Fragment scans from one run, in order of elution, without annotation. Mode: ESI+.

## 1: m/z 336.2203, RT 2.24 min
ProductMz | 268.2642 | 295.1944 | 313.2042 | 318.2863 | 319.2836 | 319.2975 | 331.2146 | 336.2241
I(rel) | 5 | 100 | 45 | 2 | 5 | 5 | 6 | 9

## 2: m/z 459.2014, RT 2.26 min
ProductMz | 104.9923 | 279.2163 | 297.2273 | 301.1413 | 301.2106 | 377.1967 | 399.2970 | 417.1913 | 417.3069 | 459.2004
I(rel) | 3 | 4 | 2 | 13 | 20 | 4 | 2 | 2 | 2 | 100

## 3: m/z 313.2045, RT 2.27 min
ProductMz | 91.0541 | 149.0219 | 205.0840 | 210.9251 | 239.0712 | 281.2486 | 295.1948
I(rel) | 74 | 100 | 17 | 3 | 2 | 5 | 16

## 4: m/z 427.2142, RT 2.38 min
ProductMz | 185.1205 | 262.9827 | 307.2300 | 324.3230 | 344.9833 | 345.2077 | 367.2395 | 385.2054 | 386.2172 | 427.2120
I(rel) | 3 | 4 | 7 | 20 | 4 | 7 | 3 | 4 | 3 | 100

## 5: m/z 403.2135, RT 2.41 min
ProductMz | 244.8702 | 284.2672 | 321.2093 | 339.2215 | 343.2002 | 357.2294 | 361.2058 | 362.2355 | 384.9438 | 403.2122
I(rel) | 2 | 2 | 65 | 21 | 10 | 3 | 3 | 3 | 2 | 100

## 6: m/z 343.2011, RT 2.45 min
ProductMz | 129.0583 | 153.0673 | 163.0740 | 240.2351 | 283.2650 | 285.1679 | 301.1373 | 302.1426 | 325.2493 | 343.2015
I(rel) | 2 | 1 | 11 | 4 | 2 | 2 | 5 | 24 | 2 | 100

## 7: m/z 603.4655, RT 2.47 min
ProductMz | 321.2097 | 339.2212 | 603.4657
I(rel) | 100 | 33 | 86

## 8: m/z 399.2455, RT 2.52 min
ProductMz | 199.0713 | 240.8788 | 256.9626 | 299.1601 | 321.2061 | 338.9669 | 353.3190 | 380.9498 | 381.3163 | 399.2476
I(rel) | 10 | 17 | 12 | 19 | 6 | 24 | 9 | 38 | 10 | 100

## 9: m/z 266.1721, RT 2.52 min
ProductMz | 115.0748 | 121.0261 | 122.0296 | 138.9669 | 149.0233 | 150.0265 | 206.0905 | 224.1269 | 249.1691 | 266.1713
I(rel) | 5 | 5 | 6 | 3 | 45 | 60 | 2 | 4 | 3 | 100

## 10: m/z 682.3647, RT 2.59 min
ProductMz | 393.0830 | 525.1777 | 581.2411 | 637.3040 | 682.3623
I(rel) | 1 | 3 | 12 | 21 | 100

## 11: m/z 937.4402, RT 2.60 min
ProductMz | 301.1402 | 659.2860 | 937.4385
I(rel) | 41 | 100 | 91

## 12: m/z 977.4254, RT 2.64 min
ProductMz | 659.2870 | 659.7864 | 660.2896 | 977.4368
I(rel) | 100 | 2 | 14 | 66

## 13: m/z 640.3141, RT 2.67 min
ProductMz | 338.0249 | 339.0274 | 395.0904 | 396.0927 | 526.1813 | 527.1844 | 528.1873 | 583.2475 | 584.2506 | 640.3128
I(rel) | 1 | 2 | 3 | 1 | 1 | 6 | 10 | 12 | 40 | 100

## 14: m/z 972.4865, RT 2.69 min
ProductMz | 581.2402 | 637.3030 | 638.3065 | 654.3300 | 655.3342 | 972.4799
I(rel) | 13 | 100 | 18 | 26 | 4 | 15

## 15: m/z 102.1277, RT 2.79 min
ProductMz | 58.0672 | 60.0469 | 60.0833 | 74.0981 | 102.1288
I(rel) | 6 | 93 | 30 | 3 | 100

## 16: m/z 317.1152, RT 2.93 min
ProductMz | 88.1140 | 98.9764 | 121.0267 | 149.0610 | 214.9541 | 256.8847 | 256.9389 | 256.9623 | 274.9714 | 317.1145
I(rel) | 7 | 10 | 3 | 5 | 3 | 5 | 6 | 96 | 25 | 100

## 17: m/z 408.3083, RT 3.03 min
ProductMz | 81.0192 | 164.1027 | 178.1196 | 206.1499 | 221.1738 | 250.1767 | 266.1725 | 362.3011 | 406.2921 | 408.3079
I(rel) | 12 | 7 | 8 | 8 | 59 | 100 | 37 | 23 | 16 | 64

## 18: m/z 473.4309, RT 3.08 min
ProductMz | 88.1119 | 455.3264 | 473.4316
I(rel) | 100 | 4 | 55

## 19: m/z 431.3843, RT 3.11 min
ProductMz | 81.0702 | 95.0850 | 209.1786 | 244.1881 | 311.2965 | 312.2958 | 350.2824 | 371.0455 | 373.2411
I(rel) | 2 | 5 | 11 | 51 | 24 | 100 | 9 | 13 | 68

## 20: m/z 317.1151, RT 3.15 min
ProductMz | 57.0744 | 98.9732 | 214.9557 | 256.9636 | 257.0009 | 274.9717 | 299.2776 | 317.1126
I(rel) | 3 | 3 | 18 | 65 | 4 | 13 | 5 | 100

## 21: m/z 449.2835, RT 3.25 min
ProductMz | 59.0635 | 104.9916 | 291.1870 | 315.2255 | 367.2817 | 370.9174 | 383.2537 | 389.2617 | 431.1903 | 449.2856
I(rel) | 6 | 9 | 3 | 7 | 100 | 4 | 3 | 32 | 5 | 43

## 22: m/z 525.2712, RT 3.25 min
ProductMz | 213.0035 | 367.2869 | 391.2141 | 405.2286 | 409.2310 | 465.2470 | 525.2679
I(rel) | 5 | 5 | 20 | 8 | 2 | 100 | 26

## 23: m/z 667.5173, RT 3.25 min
ProductMz | 309.2077 | 323.2253 | 327.2254 | 383.2454 | 401.2548 | 607.2646 | 607.3777 | 667.5167
I(rel) | 19 | 8 | 8 | 11 | 1 | 8 | 7 | 100

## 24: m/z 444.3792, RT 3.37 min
ProductMz | 59.0626 | 129.0749 | 185.1149 | 311.2939 | 324.2273 | 337.1834 | 409.3657 | 426.2587 | 427.3781 | 444.3794
I(rel) | 66 | 5 | 5 | 8 | 8 | 4 | 5 | 5 | 15 | 100

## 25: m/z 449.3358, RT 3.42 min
ProductMz | 59.0619 | 121.0283 | 149.0226 | 367.2820 | 389.1006 | 449.3361
I(rel) | 73 | 2 | 11 | 3 | 5 | 100

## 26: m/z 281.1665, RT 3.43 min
ProductMz | 121.0308 | 122.0319 | 123.0323 | 149.0226 | 150.0261 | 151.0266 | 205.0863 | 206.0900 | 207.0892 | 281.1647
I(rel) | 6 | 4 | 5 | 69 | 90 | 100 | 2 | 8 | 7 | 23

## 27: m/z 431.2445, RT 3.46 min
ProductMz | 59.0585 | 292.8723 | 311.2979 | 312.2948 | 371.2306 | 414.3246 | 431.2393
I(rel) | 1 | 5 | 11 | 19 | 11 | 1 | 100

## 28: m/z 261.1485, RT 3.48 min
ProductMz | 98.9761 | 99.9800 | 140.0011 | 140.9562 | 141.0005 | 159.0294 | 160.0354 | 178.0465 | 200.0570 | 220.0549
I(rel) | 100 | 41 | 31 | 8 | 23 | 8 | 39 | 13 | 9 | 5

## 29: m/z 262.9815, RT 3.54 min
ProductMz | 83.0018 | 101.0073 | 104.9918 | 132.1378 | 143.0186 | 143.0544 | 180.9767 | 203.1112 | 204.9381 | 262.9804
I(rel) | 5 | 11 | 67 | 8 | 5 | 13 | 9 | 10 | 5 | 100

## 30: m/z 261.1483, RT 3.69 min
ProductMz | 98.9754 | 99.9775 | 116.9876 | 140.0019 | 140.0380 | 158.9952 | 159.0296 | 160.0365 | 219.0713 | 261.1517
I(rel) | 100 | 29 | 9 | 28 | 7 | 14 | 14 | 32 | 29 | 14

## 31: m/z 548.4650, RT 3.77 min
ProductMz | 270.3141 | 488.7206 | 548.4687
I(rel) | 100 | 2 | 33

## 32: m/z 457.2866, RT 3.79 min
ProductMz | 173.0401 | 285.1660 | 289.0970 | 323.2239 | 345.1600 | 397.2911 | 401.2220 | 415.2978 | 416.2730 | 457.2858
I(rel) | 3 | 6 | 17 | 4 | 28 | 20 | 100 | 4 | 3 | 84

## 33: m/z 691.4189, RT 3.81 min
ProductMz | 301.1407 | 413.2655 | 691.4172
I(rel) | 38 | 100 | 29

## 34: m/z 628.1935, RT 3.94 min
ProductMz | 223.0620 | 266.9982 | 281.0505 | 297.0819 | 341.0169 | 355.0689 | 371.1000 | 429.0872 | 445.1190 | 628.1936
I(rel) | 26 | 17 | 15 | 8 | 15 | 90 | 100 | 14 | 25 | 56

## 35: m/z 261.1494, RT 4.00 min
ProductMz | 98.9752 | 99.9777 | 139.9997 | 140.9621 | 141.0021 | 149.0224 | 159.0341 | 160.0336 | 201.0223 | 201.0620
I(rel) | 100 | 32 | 26 | 22 | 11 | 10 | 32 | 30 | 20 | 9

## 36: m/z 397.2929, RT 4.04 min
ProductMz | 88.1097 | 155.0309 | 173.0412 | 191.0513 | 285.1668 | 296.1994 | 303.1751 | 336.8952 | 379.2906 | 397.2912
I(rel) | 1 | 19 | 27 | 2 | 26 | 1 | 4 | 2 | 3 | 100

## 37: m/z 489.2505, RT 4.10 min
ProductMz | 160.9891 | 204.9791 | 222.9889 | 265.0062 | 273.1139 | 317.1056 | 335.1167 | 377.1255 | 395.1355 | 489.2510
I(rel) | 12 | 21 | 9 | 10 | 9 | 48 | 32 | 19 | 10 | 100

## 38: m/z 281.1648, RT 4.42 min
ProductMz | 121.0261 | 122.0304 | 123.0324 | 149.0221 | 150.0257 | 151.0272 | 206.0866 | 207.0903 | 281.1634
I(rel) | 7 | 4 | 4 | 58 | 75 | 100 | 6 | 12 | 13

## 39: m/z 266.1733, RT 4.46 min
ProductMz | 121.0277 | 122.0308 | 149.0220 | 150.0267 | 165.0033 | 192.9576 | 205.0840 | 206.0892 | 224.9848 | 266.1727
I(rel) | 6 | 5 | 80 | 93 | 6 | 3 | 3 | 5 | 2 | 100

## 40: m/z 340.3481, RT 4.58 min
ProductMz | 57.0730 | 70.0657 | 254.2838 | 280.2973 | 280.9306 | 298.3101 | 305.3129 | 323.3201
I(rel) | 3 | 4 | 100 | 9 | 4 | 49 | 3 | 5

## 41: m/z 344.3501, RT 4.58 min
ProductMz | 98.9851 | 104.9897 | 174.9911 | 250.9992 | 251.0476 | 262.9831 | 327.0066 | 327.0777 | 327.2017 | 344.3501
I(rel) | 9 | 5 | 11 | 9 | 7 | 14 | 17 | 100 | 13 | 67

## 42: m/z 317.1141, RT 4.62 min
ProductMz | 98.9769 | 172.9414 | 196.9137 | 256.9382 | 256.9625 | 271.2067 | 274.9721 | 274.9908 | 299.1743 | 317.1161
I(rel) | 7 | 15 | 5 | 5 | 70 | 10 | 11 | 5 | 5 | 100

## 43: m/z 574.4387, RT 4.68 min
ProductMz | 102.1271 | 279.1588 | 284.3319 | 299.2533 | 361.1903 | 417.2579 | 427.3118 | 473.3138 | 557.3448 | 574.4380
I(rel) | 40 | 9 | 16 | 3 | 3 | 5 | 4 | 9 | 3 | 100

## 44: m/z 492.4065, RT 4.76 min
ProductMz | 74.0977 | 102.1274 | 251.0477 | 270.2405 | 307.1090 | 363.1718 | 419.2318 | 436.2330 | 475.2956 | 492.4006
I(rel) | 6 | 100 | 9 | 6 | 20 | 40 | 26 | 8 | 59 | 72

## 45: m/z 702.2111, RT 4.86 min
ProductMz | 184.0724 | 223.0620 | 281.0492 | 284.3304 | 341.0166 | 355.0700 | 371.1004 | 429.0894 | 445.1185 | 702.2134
I(rel) | 14 | 8 | 11 | 100 | 12 | 33 | 37 | 21 | 22 | 60

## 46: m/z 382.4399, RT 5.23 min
ProductMz | 57.0703 | 115.0749 | 199.9685 | 209.1298 | 224.1609 | 251.1845 | 261.9313 | 301.1396 | 364.3131 | 382.4412
I(rel) | 1 | 1 | 2 | 2 | 2 | 3 | 1 | 10 | 8 | 100

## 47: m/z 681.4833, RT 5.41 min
ProductMz | 184.0711 | 185.0739 | 186.0807 | 187.0806 | 498.4966 | 586.1932 | 621.3947 | 639.4283 | 664.4515 | 681.4824
I(rel) | 37 | 6 | 5 | 1 | 3 | 3 | 8 | 4 | 4 | 100

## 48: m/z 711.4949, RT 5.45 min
ProductMz | 146.9813 | 506.4918 | 516.4772 | 528.4734 | 652.4668 | 709.2510
I(rel) | 2 | 2 | 2 | 69 | 100 | 2

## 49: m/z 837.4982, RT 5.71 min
ProductMz | 569.4520 | 577.5173 | 651.5306 | 652.5330 | 693.4427 | 696.5035 | 752.5170 | 834.7928 | 837.4960
I(rel) | 6 | 1 | 2 | 11 | 10 | 8 | 47 | 1 | 100

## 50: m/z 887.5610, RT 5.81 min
ProductMz | 283.0165 | 339.2862 | 341.3002 | 605.5358 | 619.4677 | 627.5331 | 725.5539 | 743.4556 | 802.5309 | 887.5516
I(rel) | 2 | 5 | 2 | 2 | 4 | 67 | 3 | 3 | 21 | 100

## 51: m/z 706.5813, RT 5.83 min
ProductMz | 124.9991 | 184.0722 | 185.0750 | 186.0767 | 187.0810 | 688.5691 | 706.5826
I(rel) | 1 | 29 | 10 | 9 | 1 | 1 | 100

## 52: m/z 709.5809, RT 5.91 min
ProductMz | 496.5032 | 502.4955 | 520.5057 | 526.5146 | 650.5084 | 709.5817
I(rel) | 1 | 2 | 1 | 16 | 32 | 100

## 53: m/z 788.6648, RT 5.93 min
ProductMz | 184.0722 | 603.5334 | 647.5024 | 730.5369 | 788.6617
I(rel) | 3 | 100 | 19 | 2 | 16

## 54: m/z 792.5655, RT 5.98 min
ProductMz | 184.0723 | 339.2886 | 603.5338 | 733.4684 | 775.5487
I(rel) | 4 | 2 | 100 | 2 | 10

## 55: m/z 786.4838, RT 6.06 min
ProductMz | 164.0075 | 184.0718 | 545.4510 | 601.5159 | 645.4838 | 669.4440 | 728.5159 | 728.5753 | 743.4597 | 786.4904
I(rel) | 4 | 46 | 4 | 6 | 24 | 9 | 45 | 4 | 14 | 100

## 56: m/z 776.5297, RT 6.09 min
ProductMz | 184.0733 | 589.6496 | 591.5311 | 593.4473 | 635.4998 | 717.4598 | 718.5915 | 770.5121 | 776.5287
I(rel) | 5 | 2 | 58 | 3 | 20 | 1 | 2 | 1 | 100

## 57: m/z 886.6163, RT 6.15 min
ProductMz | 304.0187 | 556.5058 | 621.4971 | 723.4377 | 745.4733 | 767.4681 | 804.5549 | 826.5439 | 828.5499 | 886.6215
I(rel) | 1 | 2 | 1 | 3 | 2 | 2 | 8 | 18 | 5 | 100

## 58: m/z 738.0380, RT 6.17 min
ProductMz | 184.0734 | 478.3254 | 522.5239 | 549.4874 | 555.4951 | 597.4862 | 609.9169 | 679.4931 | 684.4597 | 738.0465
I(rel) | 23 | 6 | 7 | 18 | 7 | 7 | 4 | 6 | 5 | 100

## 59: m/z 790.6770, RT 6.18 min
ProductMz | 86.0971 | 184.0724 | 549.4878 | 571.4668 | 605.5449 | 649.5164 | 695.4647 | 719.6086 | 732.5538 | 790.6784
I(rel) | 7 | 16 | 4 | 4 | 11 | 21 | 3 | 5 | 52 | 100

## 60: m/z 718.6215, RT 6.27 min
ProductMz | 124.9996 | 184.0732 | 185.0760 | 700.5823 | 716.2799
I(rel) | 3 | 100 | 26 | 5 | 3

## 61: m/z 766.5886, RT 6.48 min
ProductMz | 203.1789 | 265.2522 | 330.2789 | 339.2890 | 625.5166
I(rel) | 2 | 2 | 3 | 17 | 100

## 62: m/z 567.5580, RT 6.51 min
ProductMz | 59.0619 | 253.2653 | 254.2474 | 264.2688 | 282.2784 | 282.2997 | 464.2174 | 509.5005 | 549.5422 | 567.5542
I(rel) | 19 | 1 | 6 | 1 | 10 | 1 | 1 | 2 | 6 | 100

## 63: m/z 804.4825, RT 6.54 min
ProductMz | 184.0717 | 457.2018 | 619.5645 | 621.4847 | 649.5186 | 663.5331 | 745.4738 | 746.5681 | 761.4427 | 804.4883
I(rel) | 6 | 7 | 4 | 14 | 4 | 4 | 14 | 13 | 27 | 100

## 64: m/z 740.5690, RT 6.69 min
ProductMz | 184.0738 | 313.2724 | 425.2526 | 478.3306 | 551.5016 | 557.5122 | 599.5013 | 681.5005 | 734.5703 | 740.5745
I(rel) | 11 | 1 | 1 | 3 | 10 | 5 | 15 | 9 | 2 | 100

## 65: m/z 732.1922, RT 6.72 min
ProductMz | 184.0726 | 185.0761 | 590.5238 | 591.5250
I(rel) | 100 | 3 | 3 | 14

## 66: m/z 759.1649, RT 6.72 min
ProductMz | 184.0724 | 185.0756 | 734.5629 | 735.5647 | 757.5459
I(rel) | 100 | 15 | 4 | 3 | 3

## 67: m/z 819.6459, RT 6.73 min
ProductMz | 184.0727 | 340.2901 | 634.5624 | 651.5338 | 677.5457 | 678.5539 | 760.5847 | 761.5892 | 782.5572 | 819.6531
I(rel) | 13 | 3 | 2 | 14 | 7 | 55 | 14 | 100 | 2 | 31

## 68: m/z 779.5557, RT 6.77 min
ProductMz | 478.3288 | 479.3310 | 504.3443 | 505.3498 | 577.5203 | 638.4257 | 651.4390 | 651.9332 | 739.4567 | 779.5580
I(rel) | 15 | 2 | 13 | 2 | 6 | 3 | 6 | 2 | 2 | 100

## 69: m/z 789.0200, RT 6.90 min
ProductMz | 124.9993 | 184.0730 | 185.0758 | 186.0771 | 786.0684
I(rel) | 3 | 100 | 32 | 16 | 2

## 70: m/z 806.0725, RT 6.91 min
ProductMz | 184.0727 | 504.3432 | 505.3466 | 603.5349 | 604.5352 | 664.9461 | 665.5482 | 763.4575 | 766.4741 | 806.0757
I(rel) | 3 | 16 | 7 | 3 | 2 | 6 | 5 | 2 | 2 | 100

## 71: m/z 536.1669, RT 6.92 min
ProductMz | 147.0656 | 221.0833 | 281.0496 | 299.0601 | 326.9654 | 341.0165 | 415.0362 | 503.1088 | 519.1367 | 536.1638
I(rel) | 10 | 10 | 85 | 19 | 15 | 11 | 29 | 38 | 30 | 100

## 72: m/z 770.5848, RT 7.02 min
ProductMz | 341.3036 | 342.3074 | 343.3101 | 627.5333 | 628.5368 | 629.5409
I(rel) | 4 | 5 | 3 | 8 | 12 | 100

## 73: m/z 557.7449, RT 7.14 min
ProductMz | 252.2682 | 264.2676 | 270.2800 | 282.2761 | 282.2946 | 283.2822 | 284.2821 | 301.3127 | 539.5355 | 540.5425
I(rel) | 9 | 100 | 3 | 18 | 3 | 10 | 15 | 4 | 7 | 34

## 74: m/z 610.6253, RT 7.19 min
ProductMz | 59.0624 | 74.0975 | 281.2968 | 282.2785 | 283.2629 | 299.3057 | 312.2657 | 537.5330 | 575.5056 | 610.6227
I(rel) | 2 | 20 | 7 | 8 | 4 | 4 | 2 | 40 | 4 | 100

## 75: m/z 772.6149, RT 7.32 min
ProductMz | 184.0725 | 341.3055 | 342.3073 | 343.3106 | 629.5495 | 630.5529 | 631.5557 | 772.6165
I(rel) | 30 | 4 | 6 | 3 | 9 | 13 | 100 | 83

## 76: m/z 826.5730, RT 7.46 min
ProductMz | 162.9545 | 184.0727 | 605.5486 | 643.5023 | 767.4978 | 814.6344 | 823.9000 | 823.9620 | 826.5712
I(rel) | 2 | 7 | 1 | 1 | 17 | 1 | 1 | 1 | 100

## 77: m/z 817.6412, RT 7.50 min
ProductMz | 184.0717 | 185.0753 | 186.0762 | 758.6030 | 817.6396
I(rel) | 12 | 4 | 3 | 1 | 100

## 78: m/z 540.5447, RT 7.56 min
ProductMz | 149.0226 | 282.2796 | 282.2975 | 283.2811 | 283.2998 | 284.2849 | 285.2875 | 300.3082 | 301.3112 | 540.5433
I(rel) | 4 | 4 | 8 | 19 | 8 | 28 | 8 | 9 | 9 | 100

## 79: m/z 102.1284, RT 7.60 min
ProductMz | 58.0680 | 60.0469 | 60.0835 | 72.0825 | 74.0981 | 102.1292
I(rel) | 11 | 69 | 32 | 2 | 7 | 100

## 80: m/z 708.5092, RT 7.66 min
ProductMz | 439.2013 | 441.2067 | 495.2626 | 496.2706 | 497.2715 | 551.3272 | 553.3365 | 607.3873 | 663.4524 | 708.5115
I(rel) | 4 | 3 | 16 | 5 | 7 | 21 | 2 | 30 | 57 | 100

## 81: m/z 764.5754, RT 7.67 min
ProductMz | 102.1282 | 184.0724 | 185.0747 | 495.2634 | 551.3204 | 579.5331 | 607.3849 | 663.4523 | 762.1166 | 764.5754
I(rel) | 15 | 5 | 2 | 1 | 1 | 12 | 3 | 10 | 1 | 100

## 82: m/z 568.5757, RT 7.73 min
ProductMz | 282.2799 | 283.2831 | 284.2855 | 300.3092 | 310.3284 | 311.3149 | 312.3163 | 313.3202 | 329.3434 | 568.5756
I(rel) | 3 | 9 | 10 | 4 | 4 | 13 | 14 | 6 | 3 | 100

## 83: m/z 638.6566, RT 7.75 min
ProductMz | 74.0974 | 102.1275 | 339.2861 | 340.2928 | 341.2956 | 537.5339 | 565.5664 | 603.5244 | 621.5333 | 638.6555
I(rel) | 14 | 10 | 20 | 25 | 18 | 11 | 29 | 38 | 10 | 100

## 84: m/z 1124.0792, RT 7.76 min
ProductMz | 559.5165 | 587.5477 | 1124.0758
I(rel) | 87 | 94 | 100

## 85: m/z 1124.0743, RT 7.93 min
ProductMz | 559.5167 | 587.5484 | 1124.0774
I(rel) | 69 | 73 | 100

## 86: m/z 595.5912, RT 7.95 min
ProductMz | 59.0618 | 239.2368 | 265.2511 | 282.2770 | 313.2718 | 339.2866 | 537.5297 | 577.5159 | 593.6757 | 595.5853
I(rel) | 17 | 2 | 2 | 2 | 23 | 17 | 5 | 30 | 3 | 100

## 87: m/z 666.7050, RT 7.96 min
ProductMz | 102.1275 | 281.2927 | 282.2787 | 299.3046 | 310.3101 | 311.2929 | 327.3367 | 339.2864 | 565.5634 | 648.6243
I(rel) | 100 | 5 | 9 | 7 | 11 | 13 | 7 | 5 | 100 | 6

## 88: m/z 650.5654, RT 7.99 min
ProductMz | 296.2975 | 313.2716 | 327.2901 | 339.2870 | 351.2878 | 363.2898 | 615.5319 | 632.6312 | 633.5430 | 650.5621
I(rel) | 6 | 6 | 10 | 37 | 16 | 5 | 89 | 28 | 16 | 100

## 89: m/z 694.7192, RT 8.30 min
ProductMz | 102.1279 | 309.2791 | 309.3247 | 310.3107 | 311.2931 | 327.3360 | 579.5349 | 580.5353 | 593.5975 | 694.7188
I(rel) | 35 | 1 | 3 | 4 | 2 | 3 | 49 | 1 | 21 | 100

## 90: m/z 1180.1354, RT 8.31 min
ProductMz | 587.5488 | 615.5806 | 1180.1420
I(rel) | 60 | 66 | 100

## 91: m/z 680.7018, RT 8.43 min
ProductMz | 88.1129 | 265.2515 | 310.3113 | 327.3368 | 381.3000 | 593.5979 | 603.5336 | 663.4540 | 663.5568 | 680.7027
I(rel) | 32 | 3 | 2 | 2 | 56 | 13 | 21 | 4 | 2 | 100

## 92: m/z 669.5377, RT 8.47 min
ProductMz | 340.2931 | 341.2959 | 342.2964 | 368.3245 | 369.3288 | 370.3290 | 587.5505 | 634.5763 | 652.5900 | 669.5441
I(rel) | 4 | 2 | 3 | 4 | 5 | 3 | 7 | 16 | 3 | 100

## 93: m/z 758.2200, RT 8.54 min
ProductMz | 221.0835 | 281.0511 | 299.0622 | 341.0182 | 355.0705 | 359.0276 | 415.0371 | 429.0893 | 503.1082 | 758.2227
I(rel) | 4 | 19 | 4 | 9 | 7 | 2 | 7 | 12 | 17 | 100

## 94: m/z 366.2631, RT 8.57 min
ProductMz | 88.1128 | 204.0505 | 279.0925 | 366.2585
I(rel) | 100 | 4 | 2 | 7

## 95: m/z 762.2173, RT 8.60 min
ProductMz | 184.0725 | 281.0497 | 282.0497 | 283.0473 | 284.0486 | 417.0356 | 431.0893 | 505.1020 | 507.1076 | 762.2189
I(rel) | 34 | 4 | 3 | 5 | 3 | 4 | 4 | 6 | 6 | 100

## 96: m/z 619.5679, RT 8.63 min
ProductMz | 123.1151 | 264.2613 | 264.2735 | 265.2711 | 525.8968 | 542.9186 | 559.9618 | 599.6002 | 601.5908 | 619.5628
I(rel) | 2 | 2 | 1 | 3 | 5 | 1 | 3 | 17 | 2 | 100

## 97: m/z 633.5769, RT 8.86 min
ProductMz | 252.2680 | 253.2702 | 264.2678 | 265.2711 | 282.2780 | 283.2813 | 603.6216 | 615.6252 | 631.5989 | 633.5792
I(rel) | 1 | 1 | 15 | 11 | 3 | 2 | 1 | 6 | 1 | 100

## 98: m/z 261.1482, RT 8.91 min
ProductMz | 98.9751 | 99.9807 | 140.0000 | 140.9781 | 141.0022 | 159.0319 | 160.0339 | 201.0609 | 222.8790 | 227.1660
I(rel) | 100 | 23 | 20 | 15 | 26 | 41 | 14 | 12 | 14 | 21

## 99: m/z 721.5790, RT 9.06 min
ProductMz | 347.2892 | 397.2736 | 451.2201 | 580.5381 | 686.6122 | 721.5759
I(rel) | 1 | 11 | 1 | 1 | 1 | 100

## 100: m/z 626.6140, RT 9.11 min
ProductMz | 88.1124 | 89.1157 | 283.2743 | 327.2556 | 544.3334 | 566.8925 | 591.5317 | 609.4335 | 609.5772 | 626.6194
I(rel) | 6 | 2 | 4 | 2 | 1 | 1 | 4 | 2 | 4 | 100

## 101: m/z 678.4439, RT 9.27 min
ProductMz | 292.2999 | 360.3529 | 361.3570 | 362.3584 | 363.3625 | 641.6251 | 642.6339 | 643.6353 | 660.6592 | 664.6469
I(rel) | 2 | 3 | 6 | 8 | 5 | 6 | 8 | 100 | 8 | 13

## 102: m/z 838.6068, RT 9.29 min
ProductMz | 419.2438 | 534.4946 | 549.4864 | 577.5190 | 680.6205 | 761.5031 | 773.5432 | 778.5878 | 791.5479 | 838.6168
I(rel) | 15 | 3 | 3 | 10 | 6 | 14 | 10 | 100 | 7 | 89

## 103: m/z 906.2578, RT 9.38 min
ProductMz | 221.0835 | 281.0504 | 341.0172 | 355.0686 | 415.0383 | 429.0869 | 503.1059 | 577.1226 | 889.2354 | 906.2586
I(rel) | 2 | 5 | 4 | 14 | 2 | 18 | 3 | 1 | 3 | 100

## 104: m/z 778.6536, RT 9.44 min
ProductMz | 221.0470 | 237.0381 | 461.2957 | 473.3286 | 491.3463 | 725.6117 | 731.5926 | 743.6227 | 761.6426 | 776.0532
I(rel) | 32 | 12 | 19 | 20 | 25 | 23 | 15 | 100 | 29 | 8

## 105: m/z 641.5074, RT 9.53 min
ProductMz | 281.2859 | 283.2605 | 284.2676 | 339.2911 | 639.5579 | 641.5114
I(rel) | 3 | 3 | 3 | 3 | 2 | 100

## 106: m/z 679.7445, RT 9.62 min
ProductMz | 88.1123 | 578.6569 | 592.6381 | 679.7430
I(rel) | 14 | 8 | 100 | 37

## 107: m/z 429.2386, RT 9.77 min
ProductMz | 88.1112 | 165.0891 | 296.2942 | 308.9559 | 309.2748 | 310.2815 | 313.1975 | 341.0132 | 371.1704 | 429.2404
I(rel) | 4 | 4 | 5 | 3 | 5 | 5 | 3 | 10 | 7 | 100

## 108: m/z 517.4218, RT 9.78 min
ProductMz | 81.0737 | 93.0695 | 95.0868 | 135.1123 | 155.1405 | 229.1771 | 235.2017 | 499.5149 | 506.5591 | 517.4253
I(rel) | 2 | 2 | 2 | 2 | 3 | 2 | 2 | 3 | 11 | 100

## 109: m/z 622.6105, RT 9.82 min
ProductMz | 282.3092 | 338.3687 | 370.3344 | 604.5460 | 606.6559 | 622.6111
I(rel) | 3 | 1 | 2 | 4 | 3 | 100

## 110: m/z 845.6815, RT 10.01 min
ProductMz | 522.4591 | 545.4552 | 546.4594 | 548.4747 | 573.4869 | 574.4905 | 575.5029 | 576.5063 | 604.5363 | 828.7144
I(rel) | 24 | 23 | 46 | 31 | 19 | 42 | 47 | 100 | 18 | 18

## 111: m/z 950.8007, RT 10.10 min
ProductMz | 463.3775 | 465.3932 | 493.3870 | 509.3824 | 603.5311 | 619.5281 | 679.5737 | 763.6661 | 925.7261 | 950.7986
I(rel) | 3 | 4 | 19 | 9 | 16 | 2 | 4 | 5 | 4 | 100

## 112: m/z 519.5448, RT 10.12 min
ProductMz | 67.0563 | 95.0902 | 109.1044 | 137.1357 | 281.0518 | 284.3290 | 285.3369 | 501.5370 | 509.5832 | 519.5500
I(rel) | 2 | 3 | 2 | 2 | 3 | 3 | 3 | 7 | 100 | 68

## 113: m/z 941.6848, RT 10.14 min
ProductMz | 88.1118 | 311.2485 | 563.4974 | 630.5598 | 637.4252 | 661.4404 | 852.5341 | 864.5823 | 881.6320 | 941.6967
I(rel) | 4 | 1 | 1 | 2 | 1 | 2 | 1 | 1 | 1 | 100

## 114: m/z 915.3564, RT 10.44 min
ProductMz | 609.8665 | 610.8734 | 611.8798 | 612.8859 | 613.8909 | 614.8951 | 905.7564
I(rel) | 10 | 97 | 100 | 63 | 24 | 3 | 7

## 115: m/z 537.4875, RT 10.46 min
ProductMz | 284.3307 | 285.3340 | 535.8903
I(rel) | 46 | 46 | 100

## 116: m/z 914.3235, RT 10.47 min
ProductMz | 590.5200 | 591.5258 | 603.5318 | 604.5367 | 609.8654 | 610.8735 | 611.8795 | 612.8856 | 615.5270 | 914.3290
I(rel) | 5 | 6 | 5 | 7 | 28 | 29 | 22 | 13 | 7 | 100

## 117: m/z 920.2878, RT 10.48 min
ProductMz | 610.8708 | 612.8848 | 613.8901 | 614.8975 | 614.9506 | 615.8987 | 616.9060 | 917.7551 | 920.2842
I(rel) | 3 | 11 | 36 | 70 | 3 | 100 | 2 | 14 | 88

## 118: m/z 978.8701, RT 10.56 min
ProductMz | 339.2888 | 341.2839 | 575.5031 | 603.5347 | 629.5500 | 653.5493 | 655.5635 | 679.5666 | 707.5942 | 961.8235
I(rel) | 11 | 9 | 7 | 81 | 16 | 15 | 6 | 100 | 6 | 63

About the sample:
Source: Homo sapiens
Genotype: non-target control
Strain: Huh7 Lok cell line
Medium: delipidated serum DMEM
Time: 24 h
Treatment: oleic acid
Method: QTOF positive mode
Material: cells
Dose: 200 uM
Project: Metabolomics Workbench ST000685 - GNPS - Lipidomics analysis for human liver cell lines
